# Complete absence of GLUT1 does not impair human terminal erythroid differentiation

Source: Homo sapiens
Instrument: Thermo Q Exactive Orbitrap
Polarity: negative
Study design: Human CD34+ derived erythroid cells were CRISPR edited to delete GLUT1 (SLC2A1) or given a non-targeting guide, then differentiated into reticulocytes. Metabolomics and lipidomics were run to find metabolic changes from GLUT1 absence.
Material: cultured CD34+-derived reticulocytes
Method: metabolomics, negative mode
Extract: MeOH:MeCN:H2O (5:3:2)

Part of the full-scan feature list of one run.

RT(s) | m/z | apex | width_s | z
20 | 176.8832 | 1.1e3 | 3 | -
20 | 172.8887 | 1.1e3 | 9 | -
21 | 96.9206 | 1.5e3 | 3 | -
21 | 211.1334 | 1.5e3 | 13 | -
21 | 202.0254 | 1.4e3 | 8 | -
21 | 167.0703 | 1.1e3 | 6 | -
21 | 440.8597 | 9.1e2 | 3 | -
21 | 142.9950 | 7.6e2 | 4 | -
22 | 175.8877 | 1.1e3 | 3 | -
22 | 656.1602 | 1.6e3 | 4 | -
22 | 684.1733 | 1.5e3 | 3 | -
22 | 100.9639 | 1.4e3 | 11 | -
22 | 262.9073 | 1.3e3 | 7 | -
22 | 247.9374 | 1.3e3 | 6 | -
23 | 141.0180 | 2.2e3 | 19 | -
23 | 108.0200 | 2.0e3 | 3 | -
23 | 206.9492 | 1.9e3 | 18 | -
23 | 153.0909 | 1.8e3 | 8 | -
23 | 747.1373 | 1.7e3 | 17 | -
23 | 416.8993 | 1.3e3 | 8 | -
23 | 110.0346 | 1.1e3 | 5 | -
23 | 258.9425 | 8.4e2 | 3 | -
23 | 216.0171 | 3.8e3 | 7 | -
23 | 351.2027 | 1.8e3 | 6 | -
23 | 158.9430 | 1.6e3 | 5 | -
23 | 135.0493 | 1.1e3 | 7 | -
24 | 293.1759 | 1.5e3 | 11 | -
24 | 199.0066 | 1.1e3 | 6 | -
24 | 113.9248 | 1.0e3 | 5 | -
24 | 213.1126 | 9.2e2 | 3 | -
24 | 140.9644 | 9.1e2 | 4 | -
24 | 803.1060 | 1.8e3 | 17 | -
24 | 116.0703 | 1.7e3 | 16 | -
24 | 151.0501 | 1.7e3 | 5 | -
24 | 221.1209 | 1.6e3 | 6 | -
24 | 123.0550 | 1.5e3 | 19 | -
24 | 298.0466 | 1.4e3 | 6 | -
24 | 164.0343 | 1.4e3 | 7 | -
24 | 88.0024 | 1.4e3 | 8 | -
24 | 174.8599 | 1.3e3 | 3 | -
24 | 179.9021 | 1.2e3 | 4 | -
25 | 731.1766 | 1.9e3 | 8 | -
25 | 97.0280 | 1.6e3 | 16 | -
25 | 143.0337 | 1.4e3 | 5 | -
25 | 172.1413 | 1.4e3 | 7 | -
25 | 187.0134 | 1.2e3 | 4 | -
25 | 141.0697 | 1.7e3 | 4 | -
25 | 156.9073 | 1.6e3 | 4 | -
25 | 893.1566 | 1.6e3 | 13 | -
25 | 805.1044 | 1.5e3 | 4 | -
25 | 194.9390 | 1.3e3 | 6 | -
26 | 730.1789 | 2.3e3 | 14 | -
26 | 581.1404 | 2.2e3 | 12 | -
26 | 140.9844 | 1.9e3 | 7 | -
26 | 200.1729 | 1.7e3 | 9 | -
26 | 130.0578 | 1.5e3 | 6 | -
26 | 201.0761 | 1.4e3 | 7 | -
26 | 119.0336 | 1.4e3 | 5 | -
26 | 122.0347 | 1.2e3 | 4 | -
26 | 146.9957 | 1.1e3 | 5 | -
26 | 121.0281 | 3.8e4 | 30 | -
26 | 143.0701 | 1.6e4 | 31 | -
26 | 91.0205 | 1.5e4 | 12 | -
26 | 188.9709 | 1.2e4 | 23 | -
26 | 174.9552 | 8.9e3 | 21 | -
26 | 131.0700 | 6.3e3 | 24 | -
26 | 118.9254 | 5.6e3 | 9 | -
26 | 232.9243 | 4.5e3 | 14 | -
26 | 159.1015 | 4.2e3 | 27 | -
26 | 150.0007 | 3.1e3 | 8 | -
26 | 82.0395 | 2.8e3 | 7 | -
26 | 96.9206 | 2.1e3 | 4 | -
26 | 671.0998 | 2.0e3 | 23 | 1
26 | 115.0499 | 1.9e3 | 12 | -
26 | 83.0486 | 1.8e3 | 8 | -
26 | 125.0230 | 1.7e3 | 19 | -
26 | 328.9010 | 1.6e3 | 6 | -
26 | 69.0078 | 1.5e3 | 4 | -
26 | 236.8870 | 1.3e3 | 5 | -
26 | 150.9467 | 1.2e3 | 13 | -
26 | 168.9720 | 1.2e3 | 4 | -
26 | 158.9379 | 1.1e3 | 4 | -
26 | 105.0178 | 1.0e3 | 5 | -
26 | 163.0219 | 9.9e2 | 3 | -
27 | 240.0582 | 1.3e4 | 23 | 1
27 | 241.0561 | 9.7e3 | 13 | -
27 | 314.0780 | 6.1e3 | 13 | -
27 | 145.0858 | 5.7e3 | 23 | -
27 | 127.0135 | 3.6e3 | 6 | -
27 | 639.1278 | 3.3e3 | 11 | -
27 | 167.0191 | 2.5e3 | 11 | -
27 | 158.0811 | 1.7e3 | 7 | -
27 | 116.0783 | 1.7e3 | 9 | -
27 | 241.1807 | 1.6e3 | 7 | -
27 | 227.1648 | 1.6e3 | 9 | -
27 | 228.0298 | 1.6e3 | 11 | -
27 | 668.1416 | 1.3e3 | 6 | -
27 | 127.0499 | 1.1e3 | 5 | -
27 | 655.1591 | 2.5e3 | 9 | -
27 | 817.1582 | 1.9e3 | 9 | -
27 | 280.9571 | 1.5e3 | 6 | -
27 | 177.8590 | 1.4e3 | 5 | -
27 | 894.1567 | 1.3e3 | 5 | -
27 | 248.8949 | 1.3e3 | 12 | -
27 | 225.0311 | 9.4e2 | 7 | -
28 | 108.0201 | 2.6e3 | 7 | -
28 | 463.1137 | 2.0e3 | 17 | -
28 | 90.0082 | 1.9e3 | 9 | -
28 | 199.0968 | 1.9e3 | 9 | -
28 | 299.0441 | 1.8e3 | 4 | -
28 | 230.0455 | 1.7e3 | 9 | -
28 | 264.9260 | 1.7e3 | 6 | -
28 | 144.0735 | 1.4e3 | 5 | -
28 | 152.9700 | 1.4e3 | 7 | -
28 | 207.9446 | 8.6e2 | 2 | -
29 | 115.0750 | 1.7e4 | 7 | -
29 | 162.9669 | 9.5e3 | 13 | -
29 | 117.0543 | 5.3e3 | 12 | -
29 | 683.1724 | 2.9e3 | 8 | -
29 | 99.0072 | 2.4e3 | 10 | -
29 | 240.0638 | 2.4e3 | 7 | -
29 | 234.9755 | 2.2e3 | 2 | -
29 | 350.8701 | 1.3e3 | 3 | -
29 | 194.0972 | 1.2e3 | 6 | -
29 | 140.0704 | 1.2e3 | 3 | -
29 | 180.9885 | 1.1e3 | 5 | -
29 | 116.9710 | 1.3e4 | 12 | -
29 | 158.9774 | 8.0e3 | 26 | -
29 | 99.0436 | 1.9e3 | 5 | -
29 | 186.0633 | 1.5e3 | 11 | -
29 | 97.0392 | 1.4e3 | 6 | -
30 | 150.8884 | 1.1e4 | 3 | -
30 | 132.9221 | 3.6e3 | 5 | -
30 | 194.9879 | 2.3e3 | 8 | -
30 | 163.0026 | 1.4e3 | 14 | -
30 | 198.9178 | 1.0e3 | 3 | -
30 | 377.0038 | 1.9e3 | 10 | -
31 | 360.9710 | 2.5e4 | 3 | -
31 | 549.9531 | 2.2e4 | 2 | -
31 | 216.8532 | 1.5e4 | 2 | -
31 | 422.0875 | 1.2e4 | 3 | -
31 | 605.9139 | 4.1e3 | 2 | -
31 | 607.9135 | 2.7e3 | 2 | -
31 | 633.1269 | 5.6e4 | 3 | 1
31 | 655.1093 | 1.2e4 | 2 | -
31 | 579.0268 | 1.2e4 | 4 | -
31 | 561.9080 | 1.1e4 | 3 | 1
31 | 296.9991 | 1.0e4 | 2 | -
31 | 647.9211 | 9.4e3 | 2 | -
31 | 458.9380 | 9.2e3 | 2 | -
31 | 200.9445 | 8.5e3 | 2 | -
31 | 587.9787 | 7.2e3 | 3 | -
31 | 206.9669 | 6.9e3 | 2 | -
31 | 491.0107 | 6.1e3 | 3 | -
31 | 587.0295 | 6.0e3 | 2 | -
31 | 246.9411 | 5.0e3 | 3 | -
31 | 573.9632 | 4.6e3 | 2 | -
31 | 340.9930 | 4.3e3 | 3 | -
32 | 118.9406 | 6.7e4 | 2 | -
32 | 196.8845 | 6.3e4 | 2 | -
32 | 372.9844 | 4.3e4 | 3 | -
32 | 625.9390 | 3.2e4 | 3 | -
32 | 436.9554 | 2.9e4 | 2 | -
32 | 742.0685 | 2.9e4 | 3 | 1
32 | 731.0950 | 2.6e4 | 2 | 1
32 | 146.0235 | 2.1e4 | 6 | -
32 | 306.0669 | 1.4e4 | 3 | -
32 | 829.0618 | 9.1e3 | 2 | -
32 | 164.9464 | 9.1e3 | 2 | -
32 | 358.9477 | 9.0e3 | 2 | -
32 | 306.9397 | 8.2e3 | 2 | -
32 | 620.0198 | 8.0e3 | 4 | -
32 | 368.9990 | 7.0e3 | 4 | -
32 | 394.9665 | 5.8e3 | 2 | -
32 | 436.0334 | 4.8e3 | 2 | -
32 | 402.0458 | 4.6e3 | 2 | -
32 | 164.9338 | 3.4e3 | 2 | -
32 | 418.0294 | 3.3e3 | 2 | -
32 | 356.0568 | 3.2e3 | 2 | -
32 | 177.9849 | 3.1e3 | 11 | -
32 | 359.0052 | 4.8e4 | 3 | -
32 | 164.9558 | 2.0e4 | 2 | -
32 | 378.9715 | 1.7e4 | 2 | -
32 | 218.9046 | 1.5e4 | 2 | -
32 | 476.0643 | 1.5e4 | 2 | -
32 | 264.9422 | 8.6e3 | 3 | -
32 | 165.0182 | 4.5e3 | 3 | -
32 | 615.1453 | 4.2e3 | 2 | -
32 | 364.0819 | 3.6e3 | 2 | -
32 | 380.9870 | 3.5e3 | 2 | -
32 | 238.9863 | 3.4e3 | 2 | -
32 | 236.0230 | 3.3e3 | 2 | -
32 | 159.0652 | 3.0e3 | 12 | -
32 | 509.9792 | 2.4e3 | 3 | -
33 | 282.9529 | 6.1e4 | 3 | -
33 | 196.9224 | 5.9e4 | 3 | -
33 | 386.9997 | 5.4e4 | 3 | -
33 | 268.9738 | 1.1e4 | 2 | -
33 | 195.9259 | 9.9e3 | 2 | -
33 | 200.9524 | 4.7e4 | 3 | -
33 | 156.9239 | 3.9e4 | 2 | -
33 | 137.8905 | 3.6e4 | 4 | -
33 | 173.0080 | 3.6e4 | 4 | -
33 | 138.9693 | 2.3e4 | 3 | -
33 | 168.9801 | 2.0e4 | 4 | -
33 | 186.9531 | 1.0e4 | 2 | -
33 | 355.0646 | 9.0e3 | 4 | -
33 | 549.0622 | 8.0e3 | 2 | -
33 | 254.9810 | 7.0e3 | 3 | -
34 | 149.0079 | 5.1e4 | 2 | -
34 | 199.0004 | 4.4e4 | 2 | -
34 | 99.9242 | 4.3e4 | 2 | -
34 | 88.9865 | 4.2e4 | 2 | -
34 | 230.9633 | 3.8e4 | 3 | -
34 | 514.0379 | 3.7e4 | 5 | -
34 | 196.9317 | 3.5e4 | 3 | -
34 | 180.8585 | 3.2e4 | 3 | -
34 | 200.9855 | 3.1e4 | 3 | -
34 | 152.9850 | 3.0e4 | 3 | -
34 | 79.9557 | 3.0e4 | 3 | -
34 | 264.9518 | 2.9e4 | 3 | -
34 | 266.9579 | 2.2e4 | 4 | -
34 | 163.0237 | 2.0e4 | 3 | -
34 | 72.9915 | 2.0e4 | 2 | -
34 | 174.0397 | 1.9e4 | 2 | -
34 | 103.0385 | 1.9e4 | 1 | -
34 | 182.9959 | 1.8e4 | 3 | -
34 | 241.0115 | 1.8e4 | 3 | -
34 | 214.9955 | 1.7e4 | 4 | -
34 | 304.0785 | 1.7e4 | 3 | -
34 | 290.9674 | 1.6e4 | 4 | -
34 | 213.0069 | 1.5e4 | 1 | -
34 | 173.0444 | 1.5e4 | 1 | -
34 | 175.0602 | 1.4e4 | 1 | -
34 | 145.0130 | 7.4e3 | 2 | -
34 | 378.0975 | 6.2e4 | 4 | -
34 | 97.9579 | 5.3e4 | 3 | -
34 | 209.0295 | 4.5e4 | 2 | -
34 | 338.0663 | 3.2e4 | 5 | -
34 | 300.0488 | 3.1e4 | 2 | -
34 | 99.0072 | 1.6e4 | 2 | -
34 | 701.9422 | 1.5e4 | 2 | -
34 | 209.0118 | 1.4e4 | 3 | -
34 | 468.1292 | 1.0e4 | 1 | -
34 | 414.8459 | 6.0e4 | 2 | -
34 | 334.8796 | 4.9e4 | 2 | -
34 | 558.0641 | 4.8e4 | 5 | -
34 | 177.8589 | 3.6e4 | 2 | -
34 | 349.0541 | 3.4e4 | 3 | -
34 | 434.1238 | 3.4e4 | 2 | -
34 | 476.9580 | 3.0e4 | 2 | -
34 | 294.9274 | 2.5e4 | 2 | -
34 | 178.8578 | 2.4e4 | 3 | -
34 | 319.0432 | 2.3e4 | 3 | -
34 | 588.0747 | 2.3e4 | 2 | -
34 | 243.0271 | 2.1e4 | 2 | -
34 | 174.8598 | 2.1e4 | 3 | -
34 | 840.0441 | 2.0e4 | 1 | -
34 | 138.8886 | 1.8e4 | 2 | -
34 | 182.8605 | 1.6e4 | 2 | -
34 | 359.0153 | 1.5e4 | 2 | -
34 | 614.1439 | 1.4e4 | 4 | -
34 | 232.0821 | 1.4e4 | 2 | -
34 | 519.0514 | 1.3e4 | 3 | -
34 | 182.8556 | 1.2e4 | 2 | -
34 | 79.9652 | 1.2e4 | 2 | -
35 | 425.0807 | 6.7e4 | 2 | -
35 | 387.0106 | 6.5e4 | 2 | -
35 | 625.9489 | 6.1e4 | 2 | -
35 | 510.8602 | 5.4e4 | 2 | -
35 | 603.9655 | 5.4e4 | 2 | -
35 | 586.8543 | 5.2e4 | 1 | -
35 | 254.9130 | 4.9e4 | 2 | -
35 | 429.0099 | 4.6e4 | 2 | -
35 | 512.8226 | 4.5e4 | 2 | -
35 | 508.9764 | 4.4e4 | 3 | -
35 | 523.9987 | 3.6e4 | 1 | -
35 | 608.8364 | 3.4e4 | 1 | -
35 | 454.9762 | 2.7e4 | 2 | -
35 | 258.0381 | 2.4e4 | 2 | -
35 | 167.9961 | 2.3e4 | 1 | -
35 | 197.8941 | 2.2e4 | 3 | -
35 | 532.8419 | 6.1e4 | 1 | -
35 | 178.8832 | 4.5e4 | 2 | -
35 | 280.4504 | 3.5e4 | 2 | -
35 | 255.0718 | 3.1e4 | 2 | -
35 | 429.0579 | 3.0e4 | 2 | -
35 | 296.8946 | 2.8e4 | 2 | -
35 | 434.8513 | 2.0e4 | 1 | -
35 | 80.9617 | 6.3e4 | 3 | -
35 | 308.0986 | 6.2e4 | 3 | -
35 | 181.0592 | 5.8e4 | 2 | -
35 | 128.8902 | 5.6e4 | 1 | -
35 | 251.9888 | 5.6e4 | 2 | -
35 | 114.0181 | 5.5e4 | 1 | -
35 | 87.9710 | 5.5e4 | 1 | -
35 | 195.9753 | 4.3e4 | 2 | -
35 | 326.0646 | 3.1e4 | 2 | -
35 | 188.8651 | 2.5e4 | 1 | -
36 | 192.8886 | 6.3e4 | 1 | -
36 | 719.1488 | 4.5e4 | 2 | -
36 | 80.9152 | 3.3e4 | 2 | -
36 | 250.8603 | 5.5e4 | 2 | -
36 | 174.0874 | 4.1e4 | 1 | -
36 | 162.0185 | 3.3e4 | 3 | -
37 | 346.8170 | 6.5e4 | 1 | -
37 | 316.8509 | 6.5e4 | 1 | -
37 | 275.0537 | 6.3e4 | 3 | -
37 | 203.0198 | 5.2e4 | 2 | -
37 | 131.0812 | 4.8e4 | 2 | -
37 | 196.0218 | 4.3e4 | 2 | -
37 | 247.0399 | 6.6e4 | 2 | -
37 | 124.0059 | 6.0e4 | 2 | -
37 | 255.2327 | 5.9e4 | 3 | -
37 | 210.0376 | 5.2e4 | 1 | -
37 | 350.9456 | 4.1e4 | 3 | -
37 | 436.9140 | 3.6e4 | 2 | -
37 | 143.9901 | 3.3e4 | 1 | -
37 | 171.0189 | 3.2e4 | 4 | -
37 | 532.8709 | 2.8e4 | 2 | -
37 | 438.9115 | 2.7e4 | 2 | -
38 | 156.0266 | 6.5e4 | 3 | -
38 | 188.0199 | 4.9e4 | 1 | -
38 | 502.9433 | 4.8e4 | 2 | -
38 | 128.9710 | 4.5e4 | 1 | -
38 | 118.0495 | 4.1e4 | 2 | -
38 | 72.9915 | 3.3e4 | 1 | -
38 | 146.0235 | 3.1e4 | 2 | -
38 | 170.0423 | 2.7e4 | 2 | -
38 | 321.0802 | 2.5e4 | 2 | -
38 | 364.9398 | 5.6e4 | 4 | -
38 | 378.9555 | 5.0e4 | 3 | -
38 | 165.0757 | 4.6e4 | 2 | -
38 | 528.9462 | 4.4e4 | 4 | -
38 | 460.9587 | 4.3e4 | 2 | -
38 | 261.0591 | 3.4e4 | 2 | -
38 | 504.9021 | 3.3e4 | 2 | -
38 | 129.0041 | 3.2e4 | 9 | -
38 | 212.0644 | 2.7e4 | 1 | -
38 | 558.9122 | 2.5e4 | 1 | -
38 | 586.9046 | 2.4e4 | 2 | -
38 | 542.8993 | 2.2e4 | 3 | -
38 | 366.9368 | 2.1e4 | 4 | -
38 | 284.9341 | 1.6e4 | 3 | -
38 | 114.0546 | 6.3e4 | 1 | -
38 | 446.9430 | 4.7e4 | 3 | -
38 | 296.9524 | 4.3e4 | 2 | -
38 | 388.0297 | 4.0e4 | 6 | -
38 | 594.9753 | 4.0e4 | 4 | -
38 | 446.9809 | 3.3e4 | 2 | -
38 | 364.9606 | 3.2e4 | 3 | -
38 | 238.9935 | 3.1e4 | 6 | -
38 | 570.9308 | 3.1e4 | 2 | -
38 | 610.9490 | 2.9e4 | 4 | -
38 | 608.9908 | 2.6e4 | 2 | -
38 | 638.9185 | 2.5e4 | 2 | -
38 | 542.9616 | 2.0e4 | 3 | -
38 | 572.9279 | 1.7e4 | 2 | -
38 | 448.9402 | 1.7e4 | 4 | -
38 | 624.9650 | 1.6e4 | 3 | -
38 | 692.9523 | 1.5e4 | 4 | -
38 | 298.9498 | 1.4e4 | 2 | -
39 | 498.9564 | 5.2e4 | 4 | -
39 | 596.9337 | 2.5e4 | 5 | -
39 | 268.9212 | 2.2e4 | 7 | -
39 | 678.9367 | 1.9e4 | 4 | -
39 | 522.9170 | 1.4e4 | 3 | -
39 | 151.0387 | 1.2e4 | 4 | -
39 | 582.9565 | 1.2e4 | 4 | -
39 | 434.9244 | 9.8e3 | 4 | -
39 | 125.0165 | 5.7e4 | 2 | -
39 | 566.9439 | 2.8e4 | 5 | -
39 | 187.0966 | 2.5e4 | 2 | -
39 | 171.0652 | 2.2e4 | 2 | -
39 | 514.9684 | 2.0e4 | 4 | -
39 | 306.9555 | 1.8e4 | 4 | -
39 | 476.8707 | 8.9e3 | 2 | -
39 | 126.9036 | 5.8e4 | 1 | -
39 | 131.0700 | 4.6e4 | 2 | -
39 | 173.0390 | 3.3e4 | 2 | -
39 | 161.0808 | 2.8e4 | 2 | -
39 | 116.0702 | 2.8e4 | 1 | -
39 | 173.0809 | 2.0e4 | 4 | -
39 | 145.0858 | 1.9e4 | 2 | -
39 | 135.0649 | 1.6e4 | 2 | -
40 | 580.9594 | 3.9e4 | 4 | -
40 | 514.9304 | 3.4e4 | 4 | -
40 | 350.9243 | 3.4e4 | 5 | -
40 | 432.9272 | 2.7e4 | 5 | -
40 | 500.9534 | 1.9e4 | 4 | -
40 | 254.9054 | 1.3e4 | 8 | -
40 | 352.9212 | 1.3e4 | 4 | -
40 | 666.9187 | 1.0e4 | 3 | -
40 | 730.9509 | 9.9e3 | 3 | -
40 | 598.9315 | 9.3e3 | 3 | -
40 | 760.9393 | 9.0e3 | 4 | -
40 | 568.9407 | 8.9e3 | 3 | -
40 | 420.9086 | 8.7e3 | 4 | -
40 | 240.9284 | 2.8e4 | 8 | -
40 | 388.9221 | 2.8e4 | 6 | -
